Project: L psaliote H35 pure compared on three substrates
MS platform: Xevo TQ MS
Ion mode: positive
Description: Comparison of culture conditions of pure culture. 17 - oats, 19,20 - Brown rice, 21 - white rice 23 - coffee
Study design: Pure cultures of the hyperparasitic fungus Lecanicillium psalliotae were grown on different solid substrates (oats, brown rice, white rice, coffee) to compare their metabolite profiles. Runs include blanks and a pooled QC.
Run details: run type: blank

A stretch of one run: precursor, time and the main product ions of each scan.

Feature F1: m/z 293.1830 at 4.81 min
Top: m/z 213.8890
High: m/z 168.9079
Mid: m/z 256.2628 212.1601 237.1649 184.1409 281.0502 259.2067 210.8820 176.0107

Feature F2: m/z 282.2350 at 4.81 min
Top: m/z 213.8888
High: m/z 172.8633 241.8841 200.8573
Mid: m/z 113.9624 242.8821 241.9034 214.8922 201.8565 184.8638

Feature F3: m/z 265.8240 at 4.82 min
Top: m/z 184.0056 151.9254
High: m/z 228.2321 209.0002 192.9781 223.8978 253.1473 168.8948 182.9437 142.9686

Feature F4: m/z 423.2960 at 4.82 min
Top: m/z 343.7013 423.2946 392.8371 384.7314
High: m/z 334.0175 271.1256 301.8065 398.3759 301.1406 335.0095

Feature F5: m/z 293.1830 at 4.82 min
Top: m/z 213.8866 256.2634
High: m/z 264.2654 141.9724 172.8637 212.8746
Mid: m/z 210.9292 233.9038 164.9409 190.1258

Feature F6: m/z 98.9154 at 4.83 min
Top: m/z 53.1935 52.6756 65.8411 68.0167 84.7021 75.5677 84.5264 58.3534 92.3263
High: m/z 87.8399

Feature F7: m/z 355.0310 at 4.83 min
Top: m/z 266.9947 254.8704
High: m/z 255.8688 341.0133 268.0064
Mid: m/z 268.9938 283.1022 210.8835 275.0713 269.9932

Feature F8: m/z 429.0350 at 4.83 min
Top: m/z 149.0595 165.0908
High: m/z 318.7940 319.8032 277.7764 341.0237
Mid: m/z 303.7925 398.3389 343.0188 244.7950

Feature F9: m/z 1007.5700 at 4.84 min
Top: m/z 571.1263 819.2247 767.2400 706.3179
High: m/z 109.1035 956.8790 429.1595 780.2557 556.3553 704.0517

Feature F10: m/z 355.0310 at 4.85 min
Top: m/z 254.8676
High: m/z 266.9996
Mid: m/z 215.8738 341.0172 255.8726 210.8784 256.8674 196.8704 255.8620 295.8959

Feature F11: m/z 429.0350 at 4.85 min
Top: m/z 165.0918
High: m/z 318.7953 235.9421 149.0556 175.1152 298.2233 272.7833 415.0363 291.9668 325.2390

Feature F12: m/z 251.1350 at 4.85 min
Top: m/z 192.9842
High: m/z 201.0475 167.8620 210.9902
Mid: m/z 209.0110 195.1156 190.9285 193.9803 169.9083 172.1217

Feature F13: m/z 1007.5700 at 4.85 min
Top: m/z 669.9811 664.6791 582.0035
High: m/z 803.4203 637.8734 722.7148 743.3115 566.0629 937.8110 596.7958

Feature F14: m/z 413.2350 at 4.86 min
Top: m/z 376.0371 332.9897
High: m/z 334.0248 284.7831 394.3264 333.0168 253.1582 272.2014 300.2857 370.9879

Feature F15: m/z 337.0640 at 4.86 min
Top: m/z 281.0539 258.8631 215.8909
High: m/z 172.8679 295.0380 257.8305 276.9643 217.8817 255.8293 235.9371

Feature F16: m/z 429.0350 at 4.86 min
Top: m/z 165.0977 341.0139 272.7904
High: m/z 305.9750 342.0215 235.9738 173.9717 166.0891 291.9666 415.0343

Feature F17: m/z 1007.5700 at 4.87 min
Top: m/z 572.0246 709.4428 792.8488 596.2273 667.3503 929.8305 742.5878 664.6650 902.0818 853.3387

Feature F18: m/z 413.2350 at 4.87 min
Top: m/z 283.8139 316.9587 321.1088 332.0044 335.0023 335.1656
High: m/z 241.1990 332.9831 315.9158 317.9618

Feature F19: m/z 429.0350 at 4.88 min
Top: m/z 165.0894 415.0254 303.0325 341.0246 205.1134
High: m/z 347.9551 319.1936 326.9677 411.3665 305.9638

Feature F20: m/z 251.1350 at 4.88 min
Top: m/z 192.9794
High: m/z 210.9897 201.0452
Mid: m/z 190.9357 193.9797 195.1123 211.0085 134.9722 157.0994 209.1266

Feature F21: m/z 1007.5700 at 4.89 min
Top: m/z 79.9529
High: m/z 517.8106 662.5498 759.2310 579.0386
Mid: m/z 837.4256 740.1145 698.0368 872.7325 834.0974

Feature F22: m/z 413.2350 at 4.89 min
Top: m/z 334.0250 284.7877
High: m/z 276.9411 189.1625 326.9593 376.0379 282.8037 333.0208 333.1972 342.3444

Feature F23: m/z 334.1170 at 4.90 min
Top: m/z 276.9652
High: m/z 281.0469 172.8603 235.9412 128.1214 82.0771
Mid: m/z 197.8711 254.8442 275.9626 277.9705

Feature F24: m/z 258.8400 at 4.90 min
Top: m/z 219.0562 133.0008
High: m/z 189.8662 217.9588
Mid: m/z 219.9833 178.9656 178.9262 176.9582 257.2351 164.9901

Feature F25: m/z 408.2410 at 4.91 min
Top: m/z 155.9870 254.0941 177.1647
High: m/z 377.7271 327.2111 189.1179 170.0076 352.9811 199.0689 368.2322

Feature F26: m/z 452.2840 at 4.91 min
Top: m/z 413.2767 413.2587
High: m/z 413.3885 414.2717 372.7186 83.0504
Mid: m/z 411.3556 411.2656 414.2527 395.3723

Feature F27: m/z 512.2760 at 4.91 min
Top: m/z 191.0783
High: m/z 501.0258 473.7288 363.7782 386.7311
Mid: m/z 284.0203 471.1106 351.1201 409.0714 371.8902

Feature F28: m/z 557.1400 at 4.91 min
Top: m/z 412.0903 362.1583
High: m/z 277.1583 413.0936 270.0495 412.0649 504.1155 437.8994 528.7889 432.7257

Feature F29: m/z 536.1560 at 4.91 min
Top: m/z 408.2695
High: m/z 281.0517 184.0172 170.0015 453.7854 363.7934
Mid: m/z 141.9696 408.7899 413.2739 97.9688

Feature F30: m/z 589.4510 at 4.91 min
Top: m/z 145.0631
High: m/z 277.1605 491.1865 434.7139
Mid: m/z 264.2724 556.4147 333.0438 221.0995 509.1938 295.1353

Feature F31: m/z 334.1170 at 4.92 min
Top: m/z 172.8648 276.9778 219.8575
High: m/z 294.1256 276.9556 173.8659 250.8602 255.8343 209.9601 277.9763

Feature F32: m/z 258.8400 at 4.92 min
Top: m/z 219.0525 176.9297 178.9673
High: m/z 133.0017 171.8582 220.0635 136.9750 219.9913 217.8553
Mid: m/z 132.9374

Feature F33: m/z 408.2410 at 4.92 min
Top: m/z 352.9816
High: m/z 336.9487
Mid: m/z 337.9567 353.9816 349.9584 354.9807 170.0021 283.1979
Low: m/z 310.1668 212.0537

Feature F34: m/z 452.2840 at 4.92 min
Top: m/z 413.2655
Mid: m/z 414.2657 372.9959 413.3846 364.8704 194.0362 370.7952
Low: m/z 317.0655 436.2006 291.0087

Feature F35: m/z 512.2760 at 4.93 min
Top: m/z 501.0160
High: m/z 500.1286 301.9680 413.8038 162.0580 381.8039 191.0850 351.1252
Mid: m/z 505.1876 351.1554

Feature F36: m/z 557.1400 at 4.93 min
Top: m/z 476.1113
High: m/z 145.0988 413.0927 516.1553 155.9800 428.9228 472.0372 344.0552 500.9109 427.9351

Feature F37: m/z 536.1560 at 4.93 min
Top: m/z 408.2664 413.2767
High: m/z 281.0496 453.7874 141.9712 169.9988 408.7860 363.7925 409.2656 415.0443

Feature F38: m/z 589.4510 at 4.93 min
Top: m/z 145.0664
High: m/z 277.1700
Mid: m/z 475.9338 510.1850 109.0315 117.0739 509.2066 508.2375 434.6906 488.9500

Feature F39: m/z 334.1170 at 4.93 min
Top: m/z 276.9690
High: m/z 172.8611 219.8634
Mid: m/z 253.0873 253.9355 277.9636 160.8677 290.8624 319.2087 294.9681

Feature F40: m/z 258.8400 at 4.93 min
Top: m/z 176.9269 133.0007 189.8694
High: m/z 219.0536 219.9855 159.0209 171.8636 194.9778 219.1930 134.9972

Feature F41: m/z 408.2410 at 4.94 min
Top: m/z 352.9818
Mid: m/z 353.9812 336.9500 354.9770 349.9578 337.9540
Low: m/z 350.9594 338.9431 350.9904 370.9896

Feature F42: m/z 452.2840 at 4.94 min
Top: m/z 413.2669 332.1055
High: m/z 414.2686 352.9790
Mid: m/z 372.7229 333.1138 290.0612 370.9892 371.7338 368.9822

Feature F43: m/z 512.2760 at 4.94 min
Top: m/z 191.0824 501.0190 69.0676 470.9418
High: m/z 391.7145 432.7121 486.1775 419.1099 409.8787 413.8105

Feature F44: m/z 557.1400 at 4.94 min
Top: m/z 500.9126 516.9352 515.9248 455.9078
High: m/z 517.9268 425.9372 454.9048 427.9384 501.9004 515.9531

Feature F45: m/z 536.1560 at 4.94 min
Top: m/z 408.2622 281.0495 409.2701 413.2664 408.2837
High: m/z 453.7837 170.0023 141.9657 408.7910 212.0516

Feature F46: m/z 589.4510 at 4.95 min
Top: m/z 145.0658
Mid: m/z 278.1619 491.1877 352.9846 509.2093 532.0554 489.0710 117.0715 415.2598
Low: m/z 183.0363

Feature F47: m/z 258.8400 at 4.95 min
Top: m/z 219.0560 219.9869 189.8648
High: m/z 178.9612 133.0005 171.8546 178.9096 176.9315 196.9734 219.0698

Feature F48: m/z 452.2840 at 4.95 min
Top: m/z 413.2667
Mid: m/z 332.1135 414.2707 332.0996 370.7162 372.7184 392.0146 413.3903 226.0689 352.8556

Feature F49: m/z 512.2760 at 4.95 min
Top: m/z 191.0839
High: m/z 501.0162 386.7398 194.0764
Mid: m/z 456.7516 350.7722 499.0290 470.9330 345.9197 455.0825

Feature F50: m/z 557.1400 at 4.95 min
Top: m/z 515.9398
High: m/z 412.0849 387.4385 378.0257 500.9174 425.9450 414.0693 482.4898 474.0753 477.9496

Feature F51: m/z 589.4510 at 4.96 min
Top: m/z 145.0658
High: m/z 146.0645 277.1520
Mid: m/z 523.4711 548.9958 148.0846 265.2495 583.8937 457.1476 393.7155

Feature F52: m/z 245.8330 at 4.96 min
Top: m/z 207.0331
High: m/z 208.0317
Mid: m/z 209.0125 192.9812 225.0397 201.0485 190.9968 167.8610 106.0221 167.9174

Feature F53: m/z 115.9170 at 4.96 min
Top: m/z 90.0305

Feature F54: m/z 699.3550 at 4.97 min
Top: m/z 309.0611
High: m/z 183.1162 209.1287 561.4802 393.3217 233.0433 392.3013 379.2214 448.1334 293.0635

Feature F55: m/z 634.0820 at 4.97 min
Top: m/z 352.9796
High: m/z 619.0588 573.0568 349.9561 367.0257 588.0667 620.0638 475.1699 321.2649 634.0816

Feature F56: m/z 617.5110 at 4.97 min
Top: m/z 617.5152
Mid: m/z 479.2000 602.2870 575.4213 377.3231 599.4835
Low: m/z 310.0350 446.3009 241.1070 279.2320

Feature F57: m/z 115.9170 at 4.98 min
Top: m/z 77.0384
High: m/z 77.0450

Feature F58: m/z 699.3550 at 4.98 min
Top: m/z 261.0409
High: m/z 309.0555 289.0383 561.4774 477.7356 375.3038 121.0998 514.2957
Mid: m/z 376.3212 563.2663

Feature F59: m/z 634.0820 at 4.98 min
Top: m/z 352.9869 367.0321
High: m/z 427.0091 619.9686 619.0485 619.0739 368.0405 501.0270 575.0610 429.0046

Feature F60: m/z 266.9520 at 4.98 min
Top: m/z 228.2260
High: m/z 209.0180 227.0562 228.2448
Mid: m/z 169.8963 265.1922 225.9840 209.0367 152.9251 210.8863

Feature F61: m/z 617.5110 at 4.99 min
Top: m/z 93.0716 430.9098 498.8414 165.1286 275.0991 341.1575 450.2484 447.9345 239.1038 284.0420

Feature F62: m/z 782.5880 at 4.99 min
Top: m/z 184.0732
Low: m/z 502.7359 85.9684 185.0769 124.9959 388.4321 495.5506 414.1451 566.6824 743.3705

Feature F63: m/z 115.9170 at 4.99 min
Top: m/z 90.0347
High: m/z 77.0406

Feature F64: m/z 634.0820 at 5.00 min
Top: m/z 619.0687 352.9810
High: m/z 475.1746 573.0609 367.0372 502.0175 368.0355 501.0182
Mid: m/z 621.0637 575.3401

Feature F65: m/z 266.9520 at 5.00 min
Top: m/z 192.9826 228.2307
High: m/z 204.0122 187.8662 115.0547 168.8888 156.8901 169.8572 185.8888
Mid: m/z 207.0428

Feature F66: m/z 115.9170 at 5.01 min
Top: m/z 77.0383

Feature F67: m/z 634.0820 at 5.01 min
Top: m/z 349.9613 352.9841 619.0674 367.0363
High: m/z 501.0139 634.0874 620.0666 575.0520 621.0568 365.9996

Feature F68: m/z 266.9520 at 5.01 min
Top: m/z 228.2361
High: m/z 207.0326 229.1053 209.0137 199.1445 230.1246 214.8995 155.9695 187.0441 128.9870

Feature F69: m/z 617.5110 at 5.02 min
Top: m/z 617.5125
Mid: m/z 263.8612 539.0702 261.8667 309.8629 136.9976 600.5024 614.9333 452.2135
Low: m/z 478.4839

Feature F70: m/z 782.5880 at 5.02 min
Top: m/z 184.0746
Mid: m/z 124.9994
Low: m/z 703.3066 723.2567 701.3746 348.1563 602.9525 520.3282 573.1280 603.4752

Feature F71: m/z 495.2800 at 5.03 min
Top: m/z 236.1517
High: m/z 478.3536 412.1251 371.7157 480.3648 479.5019
Mid: m/z 89.0579 347.9965 479.4831 297.1331

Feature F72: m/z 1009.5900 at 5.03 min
Top: m/z 858.1748 923.9618 979.3184
High: m/z 591.5312 69.0653 751.8824 727.5759 587.0963 650.7033 758.7922

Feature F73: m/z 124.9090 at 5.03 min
Top: m/z 110.9723
High: m/z 107.0610

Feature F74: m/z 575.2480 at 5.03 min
Top: m/z 181.1213 562.6942 460.7177 493.1332
High: m/z 436.8919 481.0516 423.6595 541.7104 491.2034 309.0587

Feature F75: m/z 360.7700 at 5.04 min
Top: m/z 359.2483
High: m/z 359.2330 281.1170 322.0881 236.0753
Mid: m/z 342.0119 236.1555 343.0075 279.9682 251.0359

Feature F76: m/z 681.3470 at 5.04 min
Top: m/z 666.6322 261.0417 664.6281 665.6245
High: m/z 309.0600 453.5034 639.3877 307.1879 309.1865 558.2224

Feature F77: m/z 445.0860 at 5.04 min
Top: m/z 341.0164
High: m/z 343.0176
Mid: m/z 207.0313 342.0170 321.7835 272.7908 429.0877 263.9506 320.7847 363.0401

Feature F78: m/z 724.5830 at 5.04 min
Top: m/z 262.2545
Mid: m/z 336.1675 544.5125 595.1551 545.5356 323.1101 544.4892 685.4141 569.2247 488.9730

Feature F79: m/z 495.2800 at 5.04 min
Top: m/z 479.4857 455.0916 480.3723
High: m/z 412.1327 385.3114 389.0874 478.3506 412.2335 316.3235 351.0828

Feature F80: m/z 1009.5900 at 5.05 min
Top: m/z 1009.5338
Mid: m/z 1008.5333
Low: m/z 1009.7919

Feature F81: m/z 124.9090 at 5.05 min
Top: m/z 72.0806 80.0521

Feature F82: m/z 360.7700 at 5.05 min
Top: m/z 322.0853
High: m/z 281.1188 359.2433
Mid: m/z 343.0120 320.1311 222.0391 359.2674 342.0178 321.0406 319.0247

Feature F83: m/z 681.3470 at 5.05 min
Top: m/z 665.6485 658.2726
High: m/z 666.6306 360.1477 406.2386 648.6268 161.0939 413.7796 429.1053 615.3098

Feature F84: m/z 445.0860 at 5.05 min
Top: m/z 341.0181
High: m/z 342.0184
Mid: m/z 343.0165 429.0941 408.1254 207.0311 363.0466 318.7920 321.7769 322.7764

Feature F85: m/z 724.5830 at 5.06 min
Top: m/z 262.2545 544.5037
Mid: m/z 510.1940 483.1873 417.0766 300.2845 548.5674 234.2090 533.5126 299.2390

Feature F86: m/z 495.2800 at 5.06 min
Top: m/z 412.1255 414.2771 328.8125
High: m/z 413.0734 479.4912 478.9886 283.0270 175.1118 374.7200 322.7962

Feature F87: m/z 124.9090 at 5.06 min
Top: m/z 83.0621 80.0523
High: m/z 78.0314

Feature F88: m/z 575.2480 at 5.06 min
Top: m/z 262.2517 341.2322 473.9931 356.9745 400.7737 496.7180
High: m/z 479.3582 293.1512 405.3382 81.0364

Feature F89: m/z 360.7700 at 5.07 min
Top: m/z 359.2440
High: m/z 342.0242 322.0847
Mid: m/z 281.1171 279.0932 144.0878 320.0567 221.1533 321.9614 343.0120

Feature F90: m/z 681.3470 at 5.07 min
Top: m/z 664.6209
High: m/z 341.0218 665.6264 525.2948 327.8978 325.2968 666.6572 585.4358 139.0369 554.4987

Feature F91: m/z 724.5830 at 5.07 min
Top: m/z 544.5159 262.2517
High: m/z 223.1351 441.7161
Mid: m/z 707.1907 545.5148 331.1073 263.2625 408.2542 253.1550

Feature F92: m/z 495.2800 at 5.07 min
Top: m/z 412.1128 479.4947
High: m/z 414.1284 207.8920 453.3503 455.0765 352.7265 413.2621
Mid: m/z 375.1767 487.6656

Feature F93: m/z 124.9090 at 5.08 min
Top: m/z 80.0492
High: m/z 79.0587
Mid: m/z 108.0511 83.0551

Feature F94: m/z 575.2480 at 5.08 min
Top: m/z 313.2768 466.5506
High: m/z 451.0808 495.2657 121.1042 518.1912 481.8370 123.1184 445.4404 159.1141

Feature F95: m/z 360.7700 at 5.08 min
Top: m/z 343.0177 359.2393 281.1172
High: m/z 342.0136 279.1091 359.2586 320.2408
Mid: m/z 121.1089 167.9858 279.9737

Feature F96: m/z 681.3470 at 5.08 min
Top: m/z 666.6389 664.6281
High: m/z 665.6249 575.5480 557.1935 308.1506 378.3116 552.5479 620.3505 410.2005

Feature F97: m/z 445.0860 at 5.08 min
Top: m/z 341.0179
High: m/z 342.0216 343.0162
Mid: m/z 321.7828 406.2530 429.0969 223.0648 276.7863 307.7590
Low: m/z 215.7876

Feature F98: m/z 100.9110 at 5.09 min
Top: m/z 71.8991 73.6339 56.4871 94.2306 73.8656 83.3120 54.6001 73.1555 93.1149 87.7540

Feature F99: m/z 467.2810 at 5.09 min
Top: m/z 344.7249
High: m/z 425.3434 141.9704 316.9192 342.7209 338.1903 425.3251 271.2020 425.3125
Mid: m/z 427.2532

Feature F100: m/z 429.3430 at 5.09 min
Top: m/z 165.0903
High: m/z 341.0094 205.1276 318.9751 415.0373 342.0225
Mid: m/z 347.9549 306.9630 217.0477 326.9814

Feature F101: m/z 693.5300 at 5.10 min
Top: m/z 679.0336 681.0297 427.0007
High: m/z 680.0350 669.1566 352.9745 452.2332 635.0496 444.0030 411.2402

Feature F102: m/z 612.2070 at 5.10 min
Top: m/z 281.0533
High: m/z 355.0708 356.0723 282.0526
Mid: m/z 281.0389 357.0716 283.0479 207.0344 553.1913 407.2631

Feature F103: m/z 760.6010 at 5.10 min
Top: m/z 184.0750
Mid: m/z 719.3278 355.0787 600.5920 760.6075 356.0740 510.2124 498.3742
Low: m/z 497.3252 562.7363

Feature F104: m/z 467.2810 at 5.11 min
Top: m/z 344.7186 314.7783 271.2012 141.9654 304.9605
High: m/z 428.0596 381.0529 427.0467 380.0078 244.0110

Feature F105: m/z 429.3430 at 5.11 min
Top: m/z 165.0916
High: m/z 415.0389 163.1118 205.1245 349.1971 351.1937 326.9734
Mid: m/z 305.9673 277.2945 347.9975

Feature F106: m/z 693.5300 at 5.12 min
Top: m/z 679.0228 680.0265 681.0309
High: m/z 635.0129 352.9791 426.9951 349.9560 497.0090 636.0381 651.0336

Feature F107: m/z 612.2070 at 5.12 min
Top: m/z 281.0508
High: m/z 355.0699
Mid: m/z 282.0543 223.0687
Low: m/z 357.0692 224.0670 207.0284 478.8388 356.0688 554.1901

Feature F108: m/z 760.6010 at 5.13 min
Top: m/z 184.0728
High: m/z 355.0712
Mid: m/z 760.6041 457.2308 283.0463
Low: m/z 336.1732 558.3080 719.3719 281.0450 313.2236

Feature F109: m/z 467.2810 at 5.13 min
Top: m/z 344.7153
High: m/z 344.7449 367.6551 365.1030 447.3746 402.1749 427.3567 271.2109 336.9991 264.9666

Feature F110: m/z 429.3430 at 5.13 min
Top: m/z 326.9676 165.0954 165.0844
High: m/z 341.0236 415.0422 369.1253 98.9879 303.7851 388.9864 329.9367

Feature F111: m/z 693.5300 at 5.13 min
Top: m/z 651.0355 679.0255 352.9754 635.0201
High: m/z 597.4969 426.9967 680.0286 634.0189 653.0329 412.9594

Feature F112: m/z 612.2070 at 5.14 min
Top: m/z 281.0501
High: m/z 355.0714
Mid: m/z 207.0306 223.0571 356.0711 283.0461 553.1910 357.0606 282.0544
Low: m/z 407.2659

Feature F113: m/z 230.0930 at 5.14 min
Top: m/z 81.9551
High: m/z 72.9419 148.0869 190.0217 167.0173 201.0463 145.9790 148.9942 186.1132 102.9492

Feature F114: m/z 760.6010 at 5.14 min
Top: m/z 184.0747
Mid: m/z 282.0620 560.0767 336.1735 355.0602 636.3583 429.0777 281.0525
Low: m/z 356.0631 221.0823

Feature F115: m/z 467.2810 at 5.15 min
Top: m/z 344.7145 440.8041 336.1681
High: m/z 343.7104 343.2776 428.1880 348.1765 326.7918 387.4390 271.2202

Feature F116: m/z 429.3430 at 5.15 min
Top: m/z 165.0941 415.0354
High: m/z 338.7877 342.0169 305.9767 163.1131 301.7956 341.0199 390.8362 388.9894

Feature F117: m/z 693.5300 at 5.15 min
Top: m/z 679.0395 651.0482
High: m/z 680.0242 352.9814 139.0379 652.0482 635.0008 298.1965 426.9961 653.0121

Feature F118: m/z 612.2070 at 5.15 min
Top: m/z 281.0497
High: m/z 355.0686 282.0528
Mid: m/z 207.0316 356.0750 223.0617 553.1887 357.0678 283.0465
Low: m/z 366.9006
